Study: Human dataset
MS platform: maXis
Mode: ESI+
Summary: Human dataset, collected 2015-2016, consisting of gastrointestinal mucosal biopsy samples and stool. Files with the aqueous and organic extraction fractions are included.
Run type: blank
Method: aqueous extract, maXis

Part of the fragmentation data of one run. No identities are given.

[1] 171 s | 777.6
{"mass": [117.1, 133.1, 141.2, 144.1, 146.1, 177.1, 199.1, 199.2, 221.2, 257.3, 775.3, 775.6, 775.6, 777.6], "abundance": [1, 1, 2, 1, 1, 2, 1, 1, 1, 1, 1, 1, 1, 100]}

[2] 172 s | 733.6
{"mass": [117.1, 133.1, 146.1, 175.1, 177.1, 191.1, 287.2, 294.2, 689.2, 731.6, 733.6], "abundance": [1, 2, 1, 1, 2, 1, 1, 1, 1, 1, 100]}

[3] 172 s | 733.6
{"mass": [133.1, 141.2, 146.1, 151.1, 177.1, 199.1, 257.3, 301.3, 317.2, 373.3, 730.1, 731.6, 731.9, 733.6], "abundance": [1, 1, 1, 1, 2, 1, 1, 1, 1, 1, 1, 1, 1, 100]}

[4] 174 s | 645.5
{"mass": [117.1, 133.1, 141.2, 146.1, 177.1, 191.1, 199.2, 221.1, 255.2, 641.9, 643.4, 645.4, 645.5, 645.8], "abundance": [1, 3, 1, 1, 2, 1, 1, 1, 1, 1, 2, 5, 100, 2]}

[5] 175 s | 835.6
{"mass": [133.1, 141.2, 144.1, 177.1, 199.2, 272.2, 303.2, 309.2, 389.2, 741.4, 751.0, 832.1, 832.6, 835.6], "abundance": [2, 2, 2, 4, 2, 2, 2, 2, 2, 2, 2, 2, 2, 100]}

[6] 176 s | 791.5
{"mass": [117.1, 124.1, 133.1, 141.1, 177.1, 199.1, 221.1, 243.1, 605.5, 788.0, 788.5, 791.1, 791.5, 791.8], "abundance": [2, 1, 2, 1, 2, 1, 1, 1, 1, 1, 2, 2, 100, 1]}

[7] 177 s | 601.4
{"mass": [117.1, 133.1, 147.1, 177.1, 563.3, 598.3, 601.3, 601.4, 601.5, 601.6], "abundance": [1, 1, 1, 1, 1, 1, 2, 100, 1, 1]}

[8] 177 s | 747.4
{"mass": [117.1, 133.1, 141.1, 147.1, 177.1, 199.2, 221.1, 743.4, 743.9, 744.4, 744.9, 745.4, 745.4, 747.4], "abundance": [1, 1, 1, 1, 2, 1, 1, 1, 3, 5, 1, 1, 1, 100]}

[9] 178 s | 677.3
{"mass": [102.0, 117.1, 133.1, 146.1, 177.1, 199.1, 221.1, 331.2, 375.1, 417.2, 621.3, 675.4, 677.3, 677.7], "abundance": [3, 3, 9, 3, 6, 3, 2, 3, 2, 2, 3, 14, 100, 2]}

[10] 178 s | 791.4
{"mass": [133.1, 141.1, 177.1, 191.1, 199.1, 265.1, 279.2, 331.1, 605.4, 737.4, 789.4, 791.4, 791.4, 791.7], "abundance": [8, 8, 8, 5, 4, 10, 5, 6, 5, 5, 5, 17, 100, 10]}

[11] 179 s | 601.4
{"mass": [117.1, 133.1, 161.0, 177.1, 191.1, 199.1, 221.1, 317.2, 331.2, 599.3, 599.4, 601.3, 601.4, 601.7], "abundance": [1, 2, 1, 1, 1, 1, 1, 1, 1, 1, 1, 2, 100, 1]}

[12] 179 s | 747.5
{"mass": [117.1, 133.1, 141.2, 144.1, 166.1, 177.1, 250.2, 373.2, 743.9, 744.4, 745.4, 745.8, 747.5, 747.8], "abundance": [3, 4, 3, 2, 2, 4, 2, 2, 5, 5, 3, 2, 100, 2]}

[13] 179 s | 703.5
{"mass": [102.1, 117.1, 133.1, 141.2, 144.1, 177.1, 199.1, 257.2, 699.9, 700.4, 700.5, 700.9, 701.4, 703.5], "abundance": [1, 1, 2, 1, 1, 1, 1, 1, 6, 5, 1, 2, 1, 100]}

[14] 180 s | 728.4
{"mass": [102.1, 117.1, 133.1, 141.2, 155.1, 177.1, 221.1, 229.2, 403.2, 725.4, 726.1, 726.4, 728.1, 728.4], "abundance": [5, 6, 7, 3, 3, 8, 4, 4, 3, 5, 3, 5, 11, 100]}

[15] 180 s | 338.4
{"mass": [97.1, 100.1, 107.1, 109.1, 111.1, 114.1, 121.1, 125.1, 135.1, 149.2, 163.2, 303.3, 321.4, 338.4], "abundance": [32, 41, 37, 37, 34, 33, 54, 35, 100, 68, 48, 36, 38, 87]}

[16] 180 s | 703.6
{"mass": [117.1, 133.1, 141.2, 171.2, 177.1, 199.1, 257.2, 699.6, 700.1, 700.6, 701.1, 701.6, 703.2, 703.6], "abundance": [1, 3, 1, 1, 2, 2, 1, 1, 7, 6, 2, 2, 2, 100]}

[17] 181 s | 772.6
{"mass": [117.1, 133.1, 141.2, 177.1, 199.1, 199.2, 243.2, 257.3, 417.3, 706.6, 769.6, 770.3, 770.6, 772.6], "abundance": [3, 4, 5, 4, 3, 3, 2, 3, 3, 4, 4, 4, 8, 100]}

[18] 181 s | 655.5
{"mass": [117.1, 124.1, 133.1, 141.2, 144.1, 177.1, 191.2, 329.3, 433.3, 653.5, 655.2, 655.3, 655.5, 655.6], "abundance": [3, 3, 5, 3, 2, 5, 3, 3, 3, 12, 4, 2, 100, 4]}

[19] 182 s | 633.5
{"mass": [117.1, 133.1, 141.2, 176.2, 177.1, 257.3, 331.3, 387.3, 389.3, 621.5, 630.2, 631.6, 633.5, 633.9], "abundance": [2, 4, 2, 1, 3, 2, 2, 2, 2, 3, 2, 6, 100, 2]}

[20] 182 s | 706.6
{"mass": [117.1, 133.1, 141.2, 177.1, 257.3, 395.4, 683.9, 702.9, 703.2, 703.6, 703.6, 704.6, 706.6, 706.9], "abundance": [4, 3, 4, 5, 2, 3, 3, 3, 3, 4, 38, 22, 100, 3]}

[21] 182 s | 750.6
{"mass": [117.1, 133.1, 141.2, 144.1, 177.1, 317.2, 746.9, 747.3, 747.6, 747.7, 747.9, 748.3, 748.7, 750.6], "abundance": [3, 5, 4, 3, 4, 3, 12, 14, 15, 29, 7, 3, 20, 100]}

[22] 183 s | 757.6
{"mass": [117.1, 133.1, 141.2, 166.1, 177.1, 199.2, 210.1, 215.2, 236.2, 243.2, 285.3, 755.6, 757.6, 757.7], "abundance": [5, 4, 5, 3, 5, 2, 3, 3, 2, 3, 3, 6, 100, 4]}

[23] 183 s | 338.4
{"mass": [97.1, 100.1, 107.1, 109.1, 121.1, 128.1, 135.1, 142.1, 149.1, 153.1, 163.2, 303.3, 321.3, 338.4], "abundance": [48, 39, 40, 44, 46, 44, 100, 41, 89, 39, 59, 44, 54, 96]}

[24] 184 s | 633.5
{"mass": [117.1, 133.1, 144.1, 166.1, 177.1, 199.2, 235.2, 257.3, 389.3, 621.5, 630.5, 631.5, 633.5, 633.8], "abundance": [2, 2, 3, 2, 3, 1, 1, 1, 1, 2, 2, 7, 100, 2]}

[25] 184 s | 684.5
{"mass": [133.1, 144.1, 177.1, 185.2, 400.3, 401.3, 402.3, 639.8, 682.2, 682.5, 682.9, 684.2, 684.5, 684.8], "abundance": [3, 2, 3, 2, 3, 1, 1, 2, 2, 3, 2, 8, 100, 3]}

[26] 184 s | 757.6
{"mass": [117.1, 133.1, 141.2, 146.1, 166.1, 175.1, 177.1, 229.2, 243.3, 249.1, 257.3, 755.6, 755.9, 757.6], "abundance": [5, 3, 3, 4, 3, 3, 9, 3, 3, 3, 3, 6, 7, 100]}

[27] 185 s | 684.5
{"mass": [117.1, 133.1, 141.2, 177.1, 199.1, 205.1, 331.2, 681.5, 682.1, 682.4, 682.8, 684.1, 684.5, 684.8], "abundance": [3, 5, 3, 3, 2, 2, 2, 3, 4, 5, 7, 10, 100, 3]}

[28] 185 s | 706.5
{"mass": [117.1, 133.1, 141.2, 177.1, 702.8, 703.1, 703.5, 703.5, 703.8, 704.1, 704.5, 706.1, 706.5, 706.8], "abundance": [2, 7, 4, 4, 10, 16, 20, 32, 12, 4, 17, 3, 100, 5]}

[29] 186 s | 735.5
{"mass": [117.1, 133.1, 141.2, 177.1, 215.2, 688.1, 688.4, 732.1, 732.5, 732.8, 733.1, 733.5, 733.5, 735.5], "abundance": [3, 4, 2, 5, 2, 3, 4, 5, 16, 11, 5, 3, 8, 100]}

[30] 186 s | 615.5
{"mass": [117.1, 133.1, 177.1, 257.2, 563.4, 611.9, 612.4, 612.5, 612.9, 613.4, 613.7, 615.4, 615.5, 615.7], "abundance": [3, 2, 4, 2, 2, 13, 13, 3, 11, 2, 2, 10, 100, 5]}

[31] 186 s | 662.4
{"mass": [117.1, 133.1, 141.2, 177.1, 387.2, 640.1, 640.4, 659.1, 659.4, 659.5, 659.7, 660.5, 662.4, 662.8], "abundance": [2, 2, 2, 3, 2, 2, 2, 2, 3, 11, 2, 7, 100, 2]}

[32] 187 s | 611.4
{"mass": [129.1, 133.1, 141.2, 151.1, 175.1, 177.1, 229.2, 590.7, 609.4, 609.5, 609.7, 611.4, 611.5, 611.7], "abundance": [1, 3, 2, 2, 2, 2, 2, 2, 3, 2, 3, 100, 6, 2]}

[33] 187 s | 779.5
{"mass": [117.1, 133.1, 141.2, 177.1, 199.1, 228.2, 250.2, 272.2, 373.2, 417.2, 713.5, 777.5, 779.5, 779.8], "abundance": [5, 5, 6, 4, 3, 3, 3, 2, 2, 2, 3, 7, 100, 3]}

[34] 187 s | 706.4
{"mass": [124.1, 133.1, 141.2, 175.1, 191.1, 702.8, 703.1, 703.4, 703.5, 703.8, 704.1, 704.5, 706.5, 706.8], "abundance": [2, 4, 6, 2, 3, 9, 16, 18, 43, 10, 4, 33, 100, 8]}

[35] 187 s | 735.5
{"mass": [117.1, 133.1, 171.2, 177.1, 688.1, 688.4, 688.8, 732.1, 732.4, 732.8, 733.1, 733.4, 733.5, 735.5], "abundance": [7, 8, 4, 5, 4, 4, 4, 5, 9, 6, 5, 5, 6, 100]}

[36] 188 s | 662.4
{"mass": [133.1, 141.2, 177.1, 199.1, 311.3, 658.8, 659.1, 659.4, 659.5, 659.8, 660.1, 660.5, 662.4, 662.8], "abundance": [5, 2, 4, 3, 3, 3, 3, 5, 5, 3, 3, 4, 100, 3]}

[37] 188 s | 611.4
{"mass": [117.1, 133.1, 161.1, 177.1, 215.2, 229.2, 283.3, 591.0, 609.4, 609.5, 609.7, 611.1, 611.4, 611.5], "abundance": [2, 5, 2, 3, 2, 2, 2, 2, 5, 5, 4, 5, 100, 7]}

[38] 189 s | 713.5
{"mass": [117.1, 133.1, 141.2, 171.2, 177.1, 199.2, 213.1, 215.2, 229.2, 250.2, 287.7, 688.4, 711.5, 713.5], "abundance": [3, 2, 3, 2, 4, 2, 2, 3, 2, 2, 2, 2, 2, 100]}

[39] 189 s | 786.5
{"mass": [117.1, 133.1, 141.2, 147.1, 177.1, 215.2, 257.2, 737.5, 786.2, 786.4, 786.5, 786.6, 786.8, 786.9], "abundance": [5, 6, 5, 3, 4, 4, 3, 3, 6, 3, 100, 3, 3, 3]}

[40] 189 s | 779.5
{"mass": [133.1, 141.2, 161.1, 199.1, 200.2, 257.2, 331.2, 387.2, 713.5, 737.1, 737.5, 777.6, 779.5, 779.8], "abundance": [6, 3, 4, 3, 4, 3, 4, 3, 4, 4, 5, 12, 100, 3]}

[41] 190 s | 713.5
{"mass": [117.1, 124.1, 141.2, 144.1, 157.2, 171.2, 177.1, 199.2, 228.2, 331.2, 387.2, 688.1, 711.5, 713.5], "abundance": [2, 2, 3, 2, 2, 2, 3, 2, 2, 2, 2, 2, 2, 100]}

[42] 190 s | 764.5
{"mass": [133.1, 141.2, 155.6, 177.1, 213.1, 215.2, 255.2, 389.2, 716.8, 722.4, 761.6, 762.6, 764.5, 764.8], "abundance": [4, 3, 2, 3, 2, 3, 2, 2, 2, 2, 9, 7, 100, 5]}

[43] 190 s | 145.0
{"mass": [58.8, 77.9, 80.3, 102.9, 104.0, 105.0, 106.0, 121.5, 122.0, 123.0, 124.0, 132.0, 133.0, 134.0], "abundance": [3, 2, 3, 2, 83, 6, 31, 3, 100, 6, 42, 72, 5, 38]}

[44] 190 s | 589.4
{"mass": [102.1, 117.1, 133.1, 177.1, 203.1, 221.2, 505.3, 586.1, 586.4, 587.4, 587.5, 589.0, 589.4, 589.5], "abundance": [2, 3, 5, 3, 3, 3, 2, 3, 2, 12, 2, 3, 100, 3]}

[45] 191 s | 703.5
{"mass": [133.1, 141.2, 177.1, 199.1, 228.2, 317.2, 658.8, 701.5, 701.5, 701.8, 703.1, 703.5, 703.5, 703.8], "abundance": [2, 3, 5, 2, 2, 3, 2, 4, 2, 2, 10, 9, 100, 3]}

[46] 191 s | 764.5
{"mass": [103.1, 117.1, 133.1, 141.2, 166.1, 171.2, 175.1, 215.2, 221.1, 401.2, 761.5, 762.5, 764.5, 764.8], "abundance": [4, 6, 3, 3, 3, 3, 4, 3, 3, 3, 16, 8, 100, 4]}

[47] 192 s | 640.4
{"mass": [117.1, 141.2, 145.1, 163.7, 177.1, 191.1, 283.2, 453.3, 638.4, 638.6, 640.0, 640.4, 640.7, 640.8], "abundance": [3, 3, 2, 2, 3, 2, 3, 2, 3, 2, 6, 100, 2, 2]}

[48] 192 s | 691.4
{"mass": [117.1, 141.2, 144.1, 177.1, 259.2, 331.2, 688.1, 688.4, 688.5, 688.7, 689.1, 689.5, 691.4, 691.8], "abundance": [2, 2, 3, 4, 2, 2, 5, 12, 2, 9, 5, 5, 100, 3]}

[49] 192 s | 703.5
{"mass": [133.1, 141.2, 175.1, 177.1, 199.2, 250.2, 659.1, 659.4, 683.1, 701.5, 701.8, 703.1, 703.4, 703.5], "abundance": [5, 3, 3, 4, 3, 5, 3, 3, 3, 5, 4, 10, 10, 100]}

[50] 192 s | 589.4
{"mass": [117.1, 141.2, 147.1, 163.0, 171.2, 177.1, 191.1, 206.1, 215.2, 228.2, 586.0, 587.0, 587.4, 589.4], "abundance": [2, 3, 3, 2, 2, 3, 2, 2, 2, 2, 2, 2, 11, 100]}

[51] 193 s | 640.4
{"mass": [133.1, 141.1, 177.1, 221.1, 221.1, 283.2, 311.3, 331.2, 447.2, 490.3, 621.3, 638.7, 640.0, 640.4], "abundance": [5, 3, 3, 3, 3, 3, 3, 3, 2, 3, 3, 2, 5, 100]}

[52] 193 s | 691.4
{"mass": [117.1, 133.1, 141.1, 171.2, 177.1, 221.1, 688.0, 688.4, 688.7, 689.0, 689.4, 689.4, 691.4, 691.7], "abundance": [4, 3, 2, 2, 3, 2, 3, 8, 4, 3, 3, 3, 100, 3]}

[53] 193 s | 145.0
{"mass": [45.5, 46.9, 48.7, 88.5, 102.9, 103.9, 105.9, 122.0, 123.0, 123.9, 131.9, 132.9, 133.9, 145.0], "abundance": [2, 3, 3, 2, 2, 82, 17, 100, 3, 45, 79, 5, 39, 4]}

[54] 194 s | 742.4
{"mass": [117.1, 133.1, 141.1, 147.1, 177.1, 199.1, 199.2, 243.2, 257.2, 387.2, 740.4, 740.7, 742.1, 742.4], "abundance": [5, 7, 5, 5, 4, 6, 5, 4, 4, 4, 4, 7, 7, 100]}

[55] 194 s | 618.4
{"mass": [133.1, 247.9, 287.9, 331.9, 393.9, 413.9, 415.9, 455.9, 475.9, 477.9, 539.9, 557.9, 616.4, 618.4], "abundance": [7, 6, 6, 6, 18, 11, 8, 12, 17, 23, 62, 27, 7, 100]}

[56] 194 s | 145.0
{"mass": [48.9, 57.5, 66.3, 102.9, 103.9, 105.9, 122.0, 123.0, 123.9, 131.9, 132.9, 133.9, 133.9, 145.0], "abundance": [2, 2, 2, 2, 45, 25, 100, 6, 44, 70, 5, 2, 41, 3]}

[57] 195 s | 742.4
{"mass": [103.1, 117.1, 133.1, 175.1, 177.1, 191.1, 199.2, 215.2, 221.1, 737.4, 740.4, 740.7, 742.1, 742.4], "abundance": [3, 4, 6, 5, 3, 5, 4, 3, 5, 3, 5, 5, 5, 100]}

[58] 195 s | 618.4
{"mass": [177.1, 289.9, 333.9, 351.9, 393.9, 413.9, 415.9, 455.9, 475.9, 477.9, 539.9, 557.9, 615.4, 618.4], "abundance": [6, 7, 7, 6, 14, 8, 8, 7, 15, 19, 54, 21, 6, 100]}

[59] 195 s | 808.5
{"mass": [133.1, 141.1, 175.1, 177.1, 199.1, 215.2, 294.2, 331.2, 373.2, 785.8, 805.5, 806.5, 808.1, 808.5], "abundance": [8, 8, 5, 10, 5, 6, 6, 6, 6, 5, 12, 13, 5, 100]}

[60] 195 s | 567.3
{"mass": [117.1, 133.1, 177.1, 186.1, 190.0, 195.1, 205.0, 215.2, 315.1, 317.1, 565.3, 565.4, 567.3, 567.4], "abundance": [4, 8, 5, 4, 4, 4, 4, 4, 4, 6, 6, 4, 100, 13]}

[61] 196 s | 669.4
{"mass": [103.1, 117.1, 199.2, 243.2, 311.3, 312.3, 339.2, 340.2, 507.4, 622.0, 666.4, 667.4, 667.5, 669.4], "abundance": [4, 7, 4, 5, 4, 5, 15, 8, 5, 22, 4, 7, 4, 100]}

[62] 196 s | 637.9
{"mass": [117.1, 133.1, 165.1, 177.1, 199.2, 257.2, 283.2, 311.3, 312.3, 459.2, 634.7, 635.0, 635.4, 636.4], "abundance": [40, 100, 34, 55, 34, 35, 74, 41, 46, 32, 60, 33, 71, 51]}

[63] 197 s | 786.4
{"mass": [103.1, 117.1, 133.1, 141.1, 146.1, 147.1, 199.2, 243.1, 287.2, 301.2, 737.4, 786.1, 786.4, 786.7], "abundance": [4, 4, 6, 4, 4, 4, 5, 3, 3, 4, 4, 6, 100, 4]}

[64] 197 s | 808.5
{"mass": [133.1, 141.1, 144.1, 199.1, 235.2, 257.2, 257.7, 272.2, 315.2, 742.9, 805.4, 805.5, 808.5, 808.8], "abundance": [7, 8, 6, 7, 7, 6, 6, 11, 6, 6, 8, 7, 100, 6]}

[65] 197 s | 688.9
{"mass": [117.1, 133.1, 141.1, 144.1, 147.1, 171.2, 172.1, 173.1, 177.1, 221.1, 233.1, 323.7, 387.2, 687.4], "abundance": [100, 99, 65, 65, 43, 51, 46, 50, 61, 56, 49, 49, 70, 85]}

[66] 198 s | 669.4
{"mass": [133.1, 141.1, 177.1, 199.1, 199.2, 243.2, 257.2, 311.2, 339.2, 507.3, 621.9, 667.3, 669.0, 669.4], "abundance": [7, 5, 5, 5, 5, 5, 5, 6, 11, 5, 25, 5, 5, 100]}

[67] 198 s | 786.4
{"mass": [117.1, 133.1, 141.1, 161.1, 171.1, 177.1, 228.1, 279.2, 301.7, 317.1, 445.2, 786.1, 786.4, 786.8], "abundance": [8, 10, 9, 5, 5, 6, 6, 5, 5, 7, 6, 5, 100, 5]}

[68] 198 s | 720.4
{"mass": [124.1, 133.1, 141.1, 147.1, 177.1, 199.1, 199.2, 257.2, 431.2, 471.3, 716.7, 717.4, 717.5, 720.4], "abundance": [9, 5, 8, 8, 12, 7, 12, 5, 5, 6, 6, 5, 8, 100]}

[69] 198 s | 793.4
{"mass": [133.1, 141.1, 175.1, 177.1, 199.2, 250.1, 257.2, 267.2, 279.2, 373.2, 790.4, 790.8, 791.5, 793.4], "abundance": [7, 10, 6, 7, 7, 7, 7, 6, 6, 6, 7, 6, 7, 100]}

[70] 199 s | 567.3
{"mass": [117.1, 133.1, 147.1, 149.1, 163.0, 197.0, 211.1, 244.9, 363.1, 532.1, 563.3, 565.6, 567.3, 567.4], "abundance": [9, 7, 6, 6, 7, 8, 7, 6, 7, 6, 7, 7, 100, 17]}

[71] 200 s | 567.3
{"mass": [179.7, 203.1, 205.1, 207.0, 212.0, 247.0, 257.1, 315.0, 317.2, 503.1, 549.3, 564.3, 567.3, 567.4], "abundance": [5, 7, 8, 5, 5, 6, 6, 6, 6, 5, 7, 5, 100, 10]}

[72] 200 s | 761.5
{"mass": [117.1, 133.1, 141.2, 199.2, 221.1, 265.2, 540.0, 719.8, 721.9, 737.9, 758.4, 759.5, 761.4, 761.5], "abundance": [4, 4, 5, 4, 3, 3, 5, 5, 4, 6, 5, 4, 6, 100]}

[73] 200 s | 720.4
{"mass": [117.1, 131.1, 133.1, 141.1, 144.1, 171.2, 177.1, 199.1, 243.2, 243.2, 272.7, 717.5, 718.5, 720.4], "abundance": [7, 7, 7, 8, 8, 7, 7, 7, 6, 7, 6, 7, 7, 100]}

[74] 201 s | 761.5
{"mass": [133.1, 141.2, 177.1, 199.2, 227.1, 243.2, 309.2, 315.3, 719.9, 721.9, 739.9, 758.5, 761.5, 761.6], "abundance": [4, 5, 4, 4, 4, 4, 5, 5, 6, 8, 4, 4, 100, 4]}

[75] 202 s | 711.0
{"mass": [103.1, 117.1, 133.1, 141.2, 146.1, 173.1, 177.1, 199.2, 250.2, 445.3, 453.3, 707.5, 708.1, 709.4], "abundance": [60, 63, 61, 66, 57, 54, 73, 77, 67, 50, 50, 89, 50, 100]}

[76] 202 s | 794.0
{"mass": [117.1, 141.2, 157.2, 171.2, 199.2, 215.2, 230.2, 257.7, 387.2, 621.4, 679.4, 791.6, 794.0, 794.1], "abundance": [15, 18, 16, 12, 12, 18, 11, 16, 11, 10, 10, 24, 100, 14]}

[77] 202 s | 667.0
{"mass": [117.1, 166.1, 175.1, 177.1, 199.2, 215.2, 311.3, 339.2, 540.0, 622.0, 623.0, 624.0, 663.4, 665.4], "abundance": [12, 11, 11, 14, 13, 14, 33, 16, 13, 100, 31, 14, 16, 22]}

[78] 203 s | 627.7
{"mass": [105.1, 117.1, 133.1, 151.1, 160.0, 165.1, 175.1, 417.2, 530.4, 624.4, 624.9, 625.0, 625.5, 625.9], "abundance": [60, 67, 62, 63, 52, 71, 64, 51, 52, 83, 53, 70, 62, 100]}

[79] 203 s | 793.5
{"mass": [133.1, 141.2, 191.1, 199.1, 199.1, 205.1, 229.2, 257.2, 283.7, 331.2, 606.5, 630.0, 791.5, 793.5], "abundance": [14, 11, 8, 14, 9, 8, 10, 11, 7, 7, 10, 7, 11, 100]}

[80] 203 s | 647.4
{"mass": [103.1, 147.1, 175.1, 177.1, 178.1, 188.1, 205.1, 221.2, 459.3, 563.3, 644.1, 644.4, 645.5, 647.4], "abundance": [15, 10, 12, 32, 12, 15, 20, 11, 12, 15, 11, 17, 27, 100]}

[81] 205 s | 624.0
{"mass": [332.0, 352.0, 394.0, 396.0, 414.0, 416.0, 456.0, 476.0, 478.0, 540.0, 541.0, 558.0, 622.0, 624.0], "abundance": [2, 2, 5, 2, 3, 4, 5, 5, 6, 20, 2, 6, 100, 2]}

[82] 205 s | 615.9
{"mass": [117.1, 133.1, 141.2, 158.1, 177.1, 246.0, 247.1, 273.2, 291.2, 361.2, 494.3, 613.4, 613.5, 614.4], "abundance": [57, 62, 42, 56, 100, 37, 43, 39, 52, 35, 41, 69, 59, 42]}

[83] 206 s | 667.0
{"mass": [117.1, 133.1, 201.5, 311.3, 339.2, 362.2, 389.2, 456.0, 540.0, 622.0, 623.0, 663.4, 664.1, 665.4], "abundance": [10, 10, 8, 13, 8, 7, 8, 8, 12, 100, 14, 8, 8, 9]}

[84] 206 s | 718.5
{"mass": [102.1, 133.1, 141.2, 175.1, 177.1, 205.1, 213.1, 243.1, 243.2, 272.2, 322.4, 329.2, 375.2, 512.4], "abundance": [70, 98, 73, 68, 97, 96, 63, 72, 91, 100, 69, 89, 75, 66]}

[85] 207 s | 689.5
{"mass": [103.1, 115.1, 117.1, 122.5, 133.1, 177.1, 235.2, 264.1, 272.2, 301.2, 331.2, 453.4, 511.4, 687.5], "abundance": [74, 84, 85, 66, 85, 72, 83, 73, 70, 75, 72, 64, 69, 100]}

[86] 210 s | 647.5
{"mass": [133.1, 141.2, 166.1, 177.1, 183.6, 197.1, 331.2, 380.7, 389.7, 443.3, 495.2, 540.7, 645.5, 647.5], "abundance": [20, 15, 14, 25, 14, 15, 13, 14, 15, 16, 14, 15, 18, 100]}

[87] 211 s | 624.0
{"mass": [289.9, 332.0, 352.0, 394.0, 414.0, 416.0, 456.0, 476.0, 478.0, 540.0, 541.0, 558.0, 622.0, 624.0], "abundance": [2, 2, 2, 4, 2, 3, 3, 3, 5, 12, 2, 6, 100, 2]}

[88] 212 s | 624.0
{"mass": [126.0, 332.0, 352.0, 394.0, 414.0, 416.0, 456.0, 476.0, 478.0, 540.0, 541.0, 558.0, 622.0, 624.0], "abundance": [1, 2, 2, 3, 2, 2, 3, 3, 5, 13, 2, 5, 100, 3]}

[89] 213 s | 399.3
{"mass": [116.0, 117.0, 118.0, 120.0, 129.0, 227.9, 229.9, 248.9, 254.9, 284.0, 316.9, 330.0, 394.0, 399.3], "abundance": [57, 25, 22, 31, 22, 19, 18, 18, 20, 19, 18, 18, 26, 100]}

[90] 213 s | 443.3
{"mass": [190.9, 191.8, 193.0, 205.0, 212.2, 223.0, 239.0, 246.1, 327.6, 363.7, 417.1, 435.4, 441.3, 443.3], "abundance": [11, 12, 14, 11, 20, 13, 11, 13, 12, 13, 13, 12, 16, 100]}

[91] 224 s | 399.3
{"mass": [116.0, 118.0, 127.0, 132.0, 134.0, 229.9, 243.9, 254.9, 290.9, 296.9, 309.0, 311.9, 376.0, 399.3], "abundance": [100, 34, 21, 15, 43, 16, 15, 15, 19, 16, 15, 15, 17, 73]}
